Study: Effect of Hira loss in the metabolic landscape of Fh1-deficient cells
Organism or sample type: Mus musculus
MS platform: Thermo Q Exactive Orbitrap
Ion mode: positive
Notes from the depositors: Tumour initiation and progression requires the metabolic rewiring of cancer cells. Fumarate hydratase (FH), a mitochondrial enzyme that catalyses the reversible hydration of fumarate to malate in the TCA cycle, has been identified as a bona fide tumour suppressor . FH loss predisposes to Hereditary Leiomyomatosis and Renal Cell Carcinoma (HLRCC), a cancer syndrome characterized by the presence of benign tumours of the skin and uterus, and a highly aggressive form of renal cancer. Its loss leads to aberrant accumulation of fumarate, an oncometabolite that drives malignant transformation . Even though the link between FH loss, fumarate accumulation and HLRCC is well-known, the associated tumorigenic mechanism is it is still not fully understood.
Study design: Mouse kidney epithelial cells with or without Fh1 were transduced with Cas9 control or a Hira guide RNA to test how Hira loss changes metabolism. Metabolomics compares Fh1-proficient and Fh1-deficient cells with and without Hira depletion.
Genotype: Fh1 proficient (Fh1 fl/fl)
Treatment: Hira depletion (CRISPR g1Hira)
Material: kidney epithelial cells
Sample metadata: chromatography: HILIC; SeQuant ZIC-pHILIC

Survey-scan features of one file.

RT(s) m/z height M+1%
376 116.067 4.1e6 -
383 117.074 1.2e7 -
383 95.060 4.1e6 -
384 143.081 5.8e6 -
387 146.081 3.1e6 7
391 104.071 6.5e6 6
395 166.097 7.3e6 -
397 101.071 1.8e7 5
397 83.060 8.5e6 -
397 112.087 7.6e6 -
397 95.060 4.9e6 6
402 170.092 1.7e7 -
402 423.182 7.1e6 16
404 143.081 6.0e6 -
404 104.070 4.7e6 -
404 95.060 3.6e6 -
408 445.164 3.2e6 -
412 119.049 3.3e6 -
413 213.098 3.6e7 10
414 123.044 5.5e6 -
414 212.084 3.3e6 -
416 234.077 1.2e7 -
416 393.168 4.9e6 -
417 212.095 5.1e8 -
417 214.090 2.4e7 7
417 327.158 4.1e6 -
420 162.112 7.1e7 7
420 383.217 2.9e6 -
422 123.044 7.7e6 -
423 182.081 1.7e8 10
426 165.054 2.7e7 -
426 136.076 2.0e7 9
426 119.049 4.6e6 -
426 147.044 4.1e6 -
435 146.117 1.4e7 7
443 83.060 6.8e6 -
472 713.065 2.2e7 9
472 711.068 1.9e7 11
472 717.059 1.0e7 6
472 709.071 9.0e6 10
472 444.056 3.3e6 -
472 497.059 3.0e6 -
473 340.046 3.3e6 -
473 501.053 2.9e6 -
474 499.056 4.1e6 -
474 338.049 3.9e6 -
474 446.053 3.7e6 -
479 83.060 6.2e6 -
481 423.182 1.0e7 -
481 116.070 6.4e6 7
482 175.108 1.4e7 7
483 198.089 1.5e7 -
483 104.070 8.0e6 -
483 166.053 4.7e6 6
487 186.124 4.3e6 10
488 101.071 2.9e7 5
488 104.070 1.7e7 -
488 112.087 1.3e7 6
488 83.060 1.0e7 -
488 95.060 8.1e6 -
488 124.087 7.2e6 -
488 143.081 5.8e6 6
488 90.091 3.6e6 -
488 125.071 3.4e6 -
488 170.092 3.3e6 9
488 79.021 3.3e6 -
488 90.055 3.3e6 -
495 315.158 4.4e6 -
496 104.070 1.6e7 -
496 382.200 3.4e6 -
501 247.128 4.2e6 14
503 104.070 1.7e7 -
505 229.118 2.9e6 -
507 171.113 3.0e7 -
507 125.071 2.8e6 -
510 172.116 2.8e6 -
511 104.070 1.8e7 5
511 445.164 9.3e6 -
511 95.060 7.1e6 -
511 124.087 5.1e6 -
515 275.134 4.5e6 11
516 234.077 5.7e7 7
517 121.069 1.5e7 -
517 250.051 5.6e6 7
517 212.084 3.9e6 -
519 194.084 1.1e7 -
520 212.095 5.4e8 8
522 331.152 3.4e6 9
523 120.065 3.9e8 0
523 102.055 4.2e7 5
523 74.060 2.7e7 3
523 121.069 1.7e7 1
523 276.191 2.7e6 13
524 83.060 7.6e6 -
524 161.092 2.7e6 -
527 132.065 2.9e6 -
529 280.091 1.8e7 9
529 469.197 6.5e6 16
529 132.077 6.1e6 -
529 491.179 3.0e6 19
535 101.071 1.4e7 -
535 104.070 1.1e7 -
535 343.153 4.4e6 14
537 132.066 5.3e7 5
537 112.087 8.9e6 -
537 349.117 6.5e6 14
537 446.158 5.4e6 -
539 133.074 1.2e7 -
541 126.022 1.1e8 2
541 90.055 9.3e7 -
541 101.071 1.3e7 -
541 167.048 6.0e6 -
541 251.037 5.9e6 -
543 133.080 7.9e7 2
543 258.099 4.1e6 -
543 215.070 3.8e6 -
545 132.077 1.8e9 0
545 133.074 1.9e7 4
545 104.107 2.8e6 -
546 114.066 6.2e6 -
547 343.164 2.9e7 12
547 263.146 1.6e7 10
548 90.055 1.2e8 4
548 132.082 1.4e7 18
549 132.081 1.3e7 -
549 132.072 1.2e7 -
549 132.083 4.5e6 -
550 389.179 3.4e7 15
552 129.066 1.4e7 -
552 124.999 3.5e6 -
553 362.083 1.9e7 11
553 262.102 1.3e7 20
553 132.073 6.5e6 -
553 361.087 5.0e6 -
553 283.110 3.7e6 -
554 258.110 1.5e9 9
554 515.212 2.7e7 16
554 284.106 1.5e7 9
554 104.107 4.7e6 -
554 184.073 3.8e6 -
554 537.194 3.5e6 19
554 261.604 3.3e6 -
557 469.197 1.5e7 18
557 280.091 9.7e6 8
558 491.179 3.2e6 14
560 129.066 3.1e7 6
560 110.027 5.8e6 -
560 336.087 2.9e6 -
561 340.153 2.9e6 -
564 90.055 9.4e6 -
564 112.087 9.2e6 -
565 110.027 1.4e7 2
567 156.077 1.6e8 7
567 367.164 1.4e7 14
567 349.117 5.2e6 -
567 212.105 3.3e6 -
567 144.982 2.8e6 -
568 110.071 1.1e7 -
568 104.070 1.0e7 5
568 124.087 5.0e6 -
569 212.084 3.5e6 -
570 95.060 4.9e6 6
570 90.055 4.9e6 -
570 315.158 3.8e6 16
575 112.087 8.2e6 -
580 84.044 2.8e7 -
582 147.070 1.0e7 -
582 147.067 3.3e6 -
583 358.164 4.7e7 14
584 147.076 2.1e9 6
584 130.050 1.3e9 0
584 131.053 6.6e7 2
584 171.076 6.3e7 7
584 84.044 4.7e7 5
584 148.073 1.3e7 -
584 169.058 1.0e7 5
585 102.055 4.0e6 -
586 130.046 4.9e6 -
587 147.082 1.0e7 -
587 83.060 6.1e6 -
589 101.071 2.7e7 -
589 90.055 6.9e6 -
591 148.080 6.3e7 -
591 131.053 3.3e7 -
592 132.077 7.8e6 -
593 133.061 5.7e6 -
593 87.044 3.8e6 -
594 104.070 3.9e7 5
595 170.057 1.4e7 4
597 90.055 3.2e7 3
597 315.158 8.9e6 12
597 86.060 5.4e6 -
597 301.142 4.4e6 14
599 118.086 2.7e6 5
600 95.060 4.5e6 -
601 112.087 9.5e6 -
601 86.060 3.8e6 -
601 87.044 3.5e6 -
604 118.086 4.0e6 4
606 132.077 1.4e7 6
